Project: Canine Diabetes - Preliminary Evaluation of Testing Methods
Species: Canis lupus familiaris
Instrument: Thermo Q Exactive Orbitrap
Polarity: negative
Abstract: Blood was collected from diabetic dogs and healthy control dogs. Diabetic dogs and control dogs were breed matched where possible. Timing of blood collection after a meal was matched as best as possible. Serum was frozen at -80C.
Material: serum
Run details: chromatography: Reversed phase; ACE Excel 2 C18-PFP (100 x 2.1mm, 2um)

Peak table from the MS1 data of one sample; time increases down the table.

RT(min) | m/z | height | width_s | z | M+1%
0.69 | 756.5208 | 1.5e5 | 2 | - | -
0.69 | 667.5387 | 1.3e5 | 1 | - | -
0.69 | 602.6133 | 1.3e5 | 2 | - | -
0.69 | 555.6850 | 1.2e5 | 2 | - | -
0.69 | 199.0335 | 1.1e5 | 1 | - | -
0.69 | 230.8106 | 9.2e4 | 1 | - | -
0.69 | 216.8334 | 8.9e4 | 1 | - | -
0.69 | 234.8481 | 5.9e5 | 2 | - | -
0.69 | 586.5947 | 5.6e5 | 2 | - | -
0.69 | 588.5932 | 4.8e5 | 2 | - | -
0.69 | 596.6236 | 4.7e5 | 2 | - | -
0.69 | 420.7501 | 4.5e5 | 2 | - | -
0.69 | 191.9950 | 4.2e5 | 2 | - | -
0.69 | 584.5968 | 3.8e5 | 2 | - | -
0.69 | 538.6647 | 3.5e5 | 2 | - | -
0.69 | 528.6358 | 3.3e5 | 2 | - | -
0.69 | 598.6219 | 2.8e5 | 2 | - | -
0.69 | 606.6542 | 2.6e5 | 2 | - | -
0.69 | 418.7533 | 2.6e5 | 2 | - | -
0.69 | 604.6552 | 2.5e5 | 2 | - | -
0.69 | 546.6962 | 2.4e5 | 2 | - | -
0.69 | 828.4567 | 1.9e5 | 2 | - | -
0.69 | 490.7353 | 1.9e5 | 2 | - | -
0.69 | 565.6061 | 1.5e5 | 1 | - | -
0.69 | 534.6706 | 1.4e5 | 2 | - | -
0.69 | 482.7031 | 1.3e5 | 2 | - | -
0.69 | 810.4810 | 1.3e5 | 2 | - | -
0.69 | 576.6121 | 1.2e5 | 2 | - | -
0.69 | 424.7448 | 1.2e5 | 1 | - | -
0.69 | 544.6987 | 1.1e5 | 2 | - | -
0.69 | 281.8299 | 1.0e5 | 2 | - | -
0.69 | 665.5466 | 1.0e5 | 1 | - | -
0.69 | 662.6169 | 1.0e5 | 2 | - | -
0.70 | 236.8450 | 6.6e5 | 2 | - | -
0.70 | 302.8351 | 6.5e5 | 2 | - | -
0.70 | 304.8325 | 6.1e5 | 2 | - | -
0.70 | 362.7912 | 5.5e5 | 2 | - | -
0.70 | 478.7085 | 5.1e5 | 2 | - | -
0.70 | 360.7938 | 4.1e5 | 2 | - | -
0.70 | 412.7183 | 3.6e5 | 2 | - | -
0.70 | 422.7469 | 3.2e5 | 2 | - | -
0.70 | 244.8765 | 3.2e5 | 3 | - | -
0.70 | 536.6673 | 3.2e5 | 2 | - | -
0.70 | 364.7883 | 3.0e5 | 2 | - | -
0.70 | 488.7372 | 2.7e5 | 2 | - | -
0.70 | 530.6340 | 2.6e5 | 2 | - | -
0.70 | 609.6278 | 2.5e5 | 2 | - | -
0.70 | 476.7116 | 2.5e5 | 2 | - | -
0.70 | 372.8197 | 2.4e5 | 2 | - | -
0.70 | 822.4230 | 2.4e5 | 2 | - | -
0.70 | 612.5976 | 2.3e5 | 2 | - | -
0.70 | 654.5835 | 2.1e5 | 2 | - | -
0.70 | 408.7243 | 2.1e5 | 2 | - | -
0.70 | 430.7783 | 2.1e5 | 2 | - | -
0.70 | 370.8224 | 2.0e5 | 2 | - | -
0.70 | 548.6937 | 1.8e5 | 3 | - | -
0.70 | 551.6702 | 1.7e5 | 2 | - | -
0.70 | 664.6119 | 1.6e5 | 2 | - | -
0.70 | 486.7407 | 1.4e5 | 2 | - | -
0.70 | 592.6301 | 1.3e5 | 2 | - | -
0.70 | 836.4007 | 1.1e5 | 1 | - | -
0.70 | 432.7756 | 1.1e5 | 2 | - | -
0.70 | 666.5971 | 1.1e5 | 2 | - | -
0.70 | 838.4853 | 1.1e5 | 2 | - | -
0.70 | 604.5671 | 1.1e5 | 2 | - | -
0.70 | 300.7485 | 1.1e5 | 1 | - | -
0.70 | 602.6585 | 1.0e5 | 2 | - | -
0.70 | 594.5364 | 1.0e5 | 1 | - | -
0.70 | 228.8134 | 4.0e5 | 3 | - | -
0.70 | 306.8298 | 2.8e5 | 2 | - | -
0.70 | 246.8738 | 2.2e5 | 3 | - | -
0.70 | 490.8242 | 1.0e5 | 1 | - | -
0.70 | 125.0245 | 6.5e5 | 1 | - | -
0.70 | 85.0290 | 6.3e5 | 1 | - | -
0.70 | 146.9467 | 4.6e5 | 1 | - | -
0.70 | 161.9939 | 3.1e5 | 2 | - | -
0.70 | 83.0133 | 2.0e5 | 1 | - | -
0.70 | 120.9280 | 1.8e5 | 2 | - | -
0.70 | 522.6008 | 1.5e5 | 2 | - | -
0.71 | 176.0099 | 4.9e5 | 1 | - | -
0.71 | 100.0038 | 3.4e5 | 1 | - | -
0.71 | 648.5277 | 2.6e5 | 1 | - | -
0.71 | 734.4678 | 2.3e5 | 1 | - | -
0.71 | 696.4774 | 1.6e5 | 1 | - | -
0.71 | 810.3950 | 6.6e5 | 1 | - | -
0.71 | 342.7334 | 6.5e5 | 3 | - | -
0.71 | 518.6059 | 6.2e5 | 1 | - | -
0.71 | 402.6897 | 6.1e5 | 1 | - | -
0.71 | 812.3948 | 6.1e5 | 1 | - | -
0.71 | 680.5040 | 6.1e5 | 1 | - | -
0.71 | 348.1415 | 6.0e5 | 1 | - | -
0.71 | 498.6384 | 5.8e5 | 1 | - | -
0.71 | 390.7094 | 5.5e5 | 1 | - | -
0.71 | 616.5526 | 5.2e5 | 1 | - | -
0.71 | 334.1261 | 5.1e5 | 1 | - | -
0.71 | 574.5677 | 5.0e5 | 2 | - | -
0.71 | 458.6510 | 4.9e5 | 2 | - | -
0.71 | 516.6092 | 4.6e5 | 1 | - | -
0.71 | 520.6045 | 4.4e5 | 1 | - | -
0.71 | 622.5442 | 4.2e5 | 1 | - | -
0.71 | 790.4279 | 4.0e5 | 2 | - | -
0.71 | 636.5206 | 3.7e5 | 1 | - | -
0.71 | 674.5117 | 3.6e5 | 1 | - | -
0.71 | 566.5817 | 3.6e5 | 2 | - | -
0.71 | 462.6457 | 3.5e5 | 2 | - | -
0.71 | 132.8679 | 3.0e5 | 3 | - | -
0.71 | 398.6950 | 3.0e5 | 1 | - | -
0.71 | 647.5283 | 2.9e5 | 1 | - | -
0.71 | 694.4794 | 2.7e5 | 1 | - | -
0.71 | 814.3920 | 2.6e5 | 2 | - | -
0.71 | 226.0369 | 2.1e5 | 1 | - | -
0.71 | 736.4631 | 1.7e5 | 1 | - | -
0.71 | 692.4834 | 1.5e5 | 1 | - | -
0.71 | 456.6535 | 1.3e5 | 2 | - | -
0.71 | 682.4976 | 1.3e5 | 1 | - | -
0.71 | 274.9892 | 6.3e5 | 1 | - | -
0.71 | 400.6922 | 6.1e5 | 1 | - | -
0.71 | 274.7920 | 6.1e5 | 3 | - | -
0.71 | 448.6684 | 5.8e5 | 1 | - | -
0.71 | 556.5978 | 5.2e5 | 1 | - | -
0.71 | 340.7364 | 5.0e5 | 1 | - | -
0.71 | 138.8752 | 4.9e5 | 1 | - | -
0.71 | 332.7512 | 4.3e5 | 1 | - | -
0.71 | 346.7278 | 4.0e5 | 1 | - | -
0.71 | 800.4153 | 3.7e5 | 1 | - | -
0.71 | 612.7266 | 3.6e5 | 1 | - | -
0.71 | 136.8775 | 3.6e5 | 2 | - | -
0.71 | 580.5596 | 3.5e5 | 2 | - | -
0.71 | 234.9992 | 3.0e5 | 1 | - | -
0.71 | 622.7414 | 2.8e5 | 1 | - | -
0.71 | 164.8365 | 2.7e5 | 1 | - | -
0.71 | 404.6867 | 2.7e5 | 2 | - | -
0.72 | 332.9473 | 6.5e5 | 1 | - | -
0.72 | 344.7307 | 6.3e5 | 3 | - | -
0.72 | 338.9638 | 4.5e5 | 1 | - | -
0.72 | 148.0616 | 4.4e5 | 2 | - | -
0.72 | 494.8116 | 4.2e5 | 1 | - | -
0.72 | 413.8008 | 3.9e5 | 1 | - | -
0.72 | 254.0440 | 3.9e5 | 1 | - | -
0.72 | 127.0513 | 3.9e5 | 1 | - | -
0.72 | 496.8081 | 3.7e5 | 1 | - | -
0.72 | 417.7947 | 3.4e5 | 1 | - | -
0.72 | 224.8188 | 6.6e5 | 3 | - | -
0.72 | 436.8528 | 5.6e5 | 1 | - | -
0.72 | 330.9500 | 5.5e5 | 1 | - | -
0.72 | 438.8501 | 4.7e5 | 1 | - | -
0.72 | 434.8553 | 4.2e5 | 1 | - | -
0.72 | 301.8763 | 3.8e5 | 1 | - | -
0.72 | 196.0147 | 2.8e5 | 1 | - | -
0.72 | 475.7537 | 2.3e5 | 1 | - | -
0.72 | 378.8932 | 4.7e5 | 1 | - | -
0.72 | 182.9505 | 4.5e5 | 1 | - | -
0.72 | 376.8967 | 4.4e5 | 1 | - | -
0.72 | 231.0094 | 4.3e5 | 1 | - | -
0.72 | 115.0399 | 4.2e5 | 1 | - | -
0.72 | 340.9611 | 4.2e5 | 1 | - | -
0.73 | 127.0036 | 6.4e5 | 2 | - | -
0.73 | 247.0227 | 6.2e5 | 3 | - | -
0.73 | 391.0654 | 6.0e5 | 1 | - | -
0.73 | 233.0239 | 5.9e5 | 2 | - | -
0.73 | 186.9885 | 4.8e5 | 1 | - | -
0.73 | 217.3614 | 4.4e5 | 1 | - | -
0.73 | 146.9937 | 4.2e5 | 1 | - | -
0.73 | 183.0357 | 2.9e5 | 3 | - | -
0.73 | 170.8549 | 2.8e5 | 3 | - | -
0.73 | 105.0188 | 1.7e5 | 3 | - | -
0.73 | 341.0163 | 6.7e5 | 1 | - | -
0.73 | 353.0714 | 2.4e5 | 1 | - | -
0.73 | 150.0229 | 4.5e5 | 2 | - | -
0.73 | 132.0301 | 2.5e5 | 2 | - | -
0.73 | 343.0145 | 2.2e5 | 1 | - | -
0.73 | 128.9832 | 1.9e5 | 1 | - | -
0.73 | 122.9853 | 1.7e5 | 2 | - | -
0.73 | 204.9995 | 4.7e5 | 1 | - | -
0.73 | 111.0085 | 4.4e5 | 2 | - | -
0.73 | 79.9565 | 3.9e5 | 3 | - | -
0.74 | 365.0901 | 4.5e5 | 2 | - | -
0.74 | 233.0431 | 4.5e5 | 3 | - | -
0.74 | 581.1557 | 4.3e5 | 2 | - | -
0.74 | 141.0194 | 6.6e5 | 2 | - | -
0.74 | 205.0523 | 6.3e5 | 1 | - | -
0.74 | 135.9930 | 2.0e5 | 2 | - | -
0.74 | 162.0405 | 4.4e5 | 1 | - | -
0.74 | 118.0272 | 4.1e5 | 2 | - | -
0.74 | 469.0810 | 2.3e5 | 1 | - | -
0.74 | 554.1589 | 2.2e5 | 2 | - | -
0.75 | 205.0352 | 6.2e5 | 2 | - | -
0.75 | 73.0288 | 1.9e5 | 1 | - | -
0.75 | 445.0827 | 1.5e5 | 1 | - | -
0.75 | 381.0845 | 5.8e5 | 3 | - | -
0.75 | 160.0326 | 3.6e5 | 1 | - | -
0.75 | 235.0091 | 3.5e5 | 2 | - | -
0.75 | 242.0517 | 6.0e5 | 2 | - | -
0.75 | 79.9566 | 3.9e5 | 2 | - | -
0.75 | 125.9907 | 3.6e5 | 2 | - | -
0.75 | 136.0074 | 3.5e5 | 2 | - | -
0.75 | 261.0371 | 3.5e5 | 2 | - | -
0.76 | 350.0300 | 3.8e5 | 2 | - | -
0.76 | 313.0413 | 3.5e5 | 3 | - | -
0.76 | 455.0849 | 3.0e5 | 1 | - | -
